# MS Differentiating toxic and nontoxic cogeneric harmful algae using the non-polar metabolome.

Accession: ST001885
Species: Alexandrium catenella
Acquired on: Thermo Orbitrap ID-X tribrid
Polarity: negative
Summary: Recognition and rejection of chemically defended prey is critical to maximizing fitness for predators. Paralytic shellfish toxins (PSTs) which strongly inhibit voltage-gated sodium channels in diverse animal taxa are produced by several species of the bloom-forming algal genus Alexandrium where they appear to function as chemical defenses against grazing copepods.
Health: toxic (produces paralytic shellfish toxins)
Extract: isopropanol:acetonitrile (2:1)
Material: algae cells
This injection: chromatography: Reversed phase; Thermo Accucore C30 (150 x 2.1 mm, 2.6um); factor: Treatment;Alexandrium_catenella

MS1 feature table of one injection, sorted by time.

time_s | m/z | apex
346 | 1992.074 | 2.7e5
346 | 1027.529 | 1.8e5
346 | 1197.543 | 1.7e5
346 | 1990.069 | 1.7e5
346 | 1084.468 | 1.6e5
346 | 1179.552 | 1.4e5
346 | 1780.151 | 1.3e5
346 | 1673.917 | 1.1e5
346 | 1133.471 | 1.1e5
346 | 910.493 | 8.3e4
346 | 909.494 | 8.2e4
346 | 1984.213 | 8.1e4
347 | 173.435 | 3.1e5
347 | 1057.504 | 2.4e5
347 | 1900.090 | 1.6e5
347 | 1133.531 | 1.5e5
347 | 975.520 | 1.4e5
347 | 955.583 | 2.0e5
347 | 1045.679 | 1.7e5
347 | 1038.545 | 1.5e5
347 | 1072.523 | 1.2e5
347 | 1084.536 | 1.0e5
347 | 1113.499 | 9.2e4
347 | 1165.538 | 8.2e4
347 | 262.994 | 8.0e4
347 | 1666.963 | 7.9e4
348 | 1991.071 | 2.6e5
348 | 1083.466 | 1.9e5
348 | 1047.685 | 9.9e4
348 | 1229.550 | 9.4e4
348 | 1131.470 | 8.9e4
348 | 1781.151 | 8.8e4
348 | 1095.523 | 3.3e5
348 | 1115.510 | 1.5e5
348 | 1121.521 | 1.4e5
348 | 1102.525 | 1.4e5
348 | 1028.533 | 1.3e5
348 | 1198.546 | 1.2e5
348 | 1147.546 | 1.0e5
348 | 408.991 | 1.0e5
348 | 1212.562 | 9.7e4
348 | 350.988 | 9.7e4
349 | 969.525 | 4.4e5
349 | 1909.067 | 2.4e5
350 | 610.541 | 4.5e5
350 | 909.593 | 2.0e5
350 | 1187.503 | 1.2e5
350 | 724.519 | 1.0e5
350 | 1132.470 | 1.0e5
350 | 931.668 | 9.2e4
350 | 401.005 | 8.5e4
350 | 1120.518 | 3.2e5
350 | 1231.717 | 1.1e5
351 | 1907.054 | 2.1e5
351 | 1906.049 | 1.1e5
351 | 252.991 | 8.0e4
351 | 729.018 | 7.9e4
351 | 749.499 | 4.1e5
351 | 748.503 | 1.1e5
352 | 921.503 | 2.8e5
352 | 1020.677 | 1.4e5
352 | 967.509 | 4.4e5
352 | 801.574 | 1.7e5
352 | 497.025 | 9.3e4
352 | 565.011 | 8.3e4
353 | 551.517 | 1.6e5
353 | 1957.073 | 1.4e5
353 | 680.515 | 1.3e5
353 | 269.002 | 7.9e4
353 | 681.512 | 4.4e5
353 | 1662.873 | 2.6e5
353 | 397.889 | 1.4e5
353 | 836.313 | 9.0e4
353 | 194.989 | 8.4e4
353 | 233.005 | 7.8e4
354 | 1086.518 | 1.6e5
354 | 316.948 | 8.9e4
354 | 1016.569 | 8.3e4
354 | 1008.502 | 8.2e4
354 | 396.891 | 7.9e4
355 | 159.975 | 4.3e5
355 | 156.981 | 2.1e5
355 | 843.584 | 9.9e4
355 | 1013.550 | 8.4e4
355 | 1264.777 | 8.2e4
355 | 999.697 | 3.6e5
355 | 1002.535 | 2.0e5
355 | 401.005 | 8.8e4
355 | 533.043 | 7.9e4
356 | 911.503 | 1.5e5
356 | 226.995 | 1.1e5
356 | 1026.716 | 1.1e5
356 | 1046.683 | 9.6e4
356 | 811.594 | 2.1e5
356 | 707.527 | 1.5e5
356 | 672.871 | 9.8e4
356 | 385.010 | 9.0e4
357 | 883.523 | 1.6e5
357 | 1100.799 | 1.5e5
357 | 1368.731 | 2.5e5
357 | 1025.713 | 1.3e5
357 | 1382.750 | 9.6e4
357 | 383.014 | 9.0e4
357 | 236.996 | 8.0e4
358 | 1027.566 | 1.6e5
358 | 501.036 | 1.0e5
358 | 977.490 | 8.3e4
358 | 709.562 | 7.8e4
359 | 1071.682 | 2.6e5
359 | 509.459 | 1.9e5
359 | 651.026 | 8.5e4
360 | 1247.745 | 1.0e5
360 | 735.578 | 8.1e4
360 | 997.580 | 2.4e5
360 | 451.039 | 1.1e5
360 | 180.989 | 8.9e4
360 | 318.982 | 7.9e4
361 | 351.008 | 8.2e4
361 | 1069.757 | 1.3e5
361 | 809.609 | 8.6e4
361 | 209.004 | 8.0e4
361 | 186.999 | 7.9e4
361 | 972.715 | 7.7e4
362 | 1063.564 | 3.4e5
362 | 667.515 | 1.4e5
362 | 1043.683 | 1.2e5
362 | 403.001 | 8.8e4
362 | 1109.554 | 1.4e5
362 | 1205.756 | 9.7e4
362 | 831.636 | 8.8e4
362 | 987.544 | 8.2e4
362 | 565.047 | 8.1e4
362 | 1001.577 | 7.8e4
363 | 998.577 | 1.9e5
363 | 369.035 | 8.6e4
363 | 1191.740 | 2.5e5
363 | 241.011 | 1.1e5
363 | 220.984 | 7.8e4
363 | 1174.836 | 7.7e4
364 | 693.531 | 3.3e5
364 | 291.008 | 1.6e5
364 | 593.082 | 1.3e5
364 | 273.017 | 1.1e5
364 | 467.014 | 1.0e5
364 | 1093.736 | 1.0e5
364 | 440.998 | 9.2e4
364 | 619.019 | 8.6e4
365 | 1147.713 | 2.1e5
365 | 353.004 | 1.0e5
365 | 547.022 | 8.5e4
365 | 170.987 | 8.0e4
366 | 242.987 | 1.2e5
366 | 935.618 | 9.2e4
366 | 305.023 | 8.4e4
366 | 370.994 | 8.2e4
366 | 299.099 | 3.7e5
366 | 345.104 | 1.8e5
366 | 777.565 | 1.4e5
366 | 452.923 | 8.6e4
367 | 248.961 | 2.8e5
367 | 405.071 | 8.4e4
367 | 401.005 | 8.3e4
367 | 283.001 | 1.1e5
367 | 633.035 | 8.9e4
367 | 629.024 | 8.1e4
368 | 602.528 | 2.5e5
368 | 919.631 | 1.6e5
368 | 681.512 | 1.1e5
368 | 384.935 | 1.0e5
368 | 719.547 | 9.3e4
368 | 973.682 | 1.1e5
368 | 351.008 | 8.5e4
369 | 1018.512 | 2.4e5
369 | 724.538 | 1.8e5
369 | 749.499 | 1.4e5
369 | 900.669 | 9.6e4
370 | 945.647 | 3.7e5
370 | 1579.135 | 2.3e5
370 | 1063.564 | 2.1e5
370 | 1109.555 | 1.4e5
370 | 1175.578 | 8.0e4
370 | 1147.547 | 3.3e5
370 | 1962.151 | 2.2e5
370 | 1161.562 | 1.8e5
370 | 1143.571 | 1.6e5
370 | 1312.941 | 1.5e5
370 | 1069.531 | 1.2e5
370 | 1241.795 | 8.2e4
370 | 1331.848 | 8.1e4
371 | 1083.564 | 2.4e5
371 | 1108.588 | 1.6e5
371 | 1059.624 | 1.5e5
371 | 1912.219 | 1.1e5
371 | 1160.503 | 1.1e5
371 | 1225.575 | 1.0e5
371 | 1093.574 | 8.8e4
371 | 1208.587 | 8.2e4
371 | 1144.544 | 7.9e4
371 | 1194.572 | 7.8e4
371 | 1577.134 | 4.9e5
